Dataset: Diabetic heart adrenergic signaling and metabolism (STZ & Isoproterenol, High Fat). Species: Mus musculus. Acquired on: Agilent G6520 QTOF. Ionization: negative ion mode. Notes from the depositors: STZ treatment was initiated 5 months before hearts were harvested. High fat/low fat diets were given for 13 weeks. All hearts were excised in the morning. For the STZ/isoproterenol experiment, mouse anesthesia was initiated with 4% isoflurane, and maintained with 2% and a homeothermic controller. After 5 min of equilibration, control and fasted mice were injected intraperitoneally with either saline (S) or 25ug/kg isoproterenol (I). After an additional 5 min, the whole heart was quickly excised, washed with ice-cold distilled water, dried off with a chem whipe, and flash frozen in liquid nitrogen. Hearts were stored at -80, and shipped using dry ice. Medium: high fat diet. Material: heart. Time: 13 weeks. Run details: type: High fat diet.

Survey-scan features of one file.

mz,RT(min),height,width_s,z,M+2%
675.482,34.52,1.0e3,11,-,-
711.928,34.53,9.5e2,127,-,-
701.498,34.60,8.1e2,9,-,-
130.990,34.62,8.2e2,38,-,-
728.525,34.63,8.3e2,45,-,-
232.917,34.65,8.6e2,8,-,-
772.527,34.68,1.2e3,15,-,-
781.514,34.73,8.6e2,22,-,-
676.482,34.75,9.4e2,8,-,-
677.476,34.77,1.2e3,4,-,-
778.541,34.80,1.2e3,42,-,-
849.573,34.82,9.6e2,12,-,-
248.968,34.83,1.6e3,82,-,-
672.574,34.83,9.2e2,32,-,-
671.579,34.86,9.3e2,19,-,-
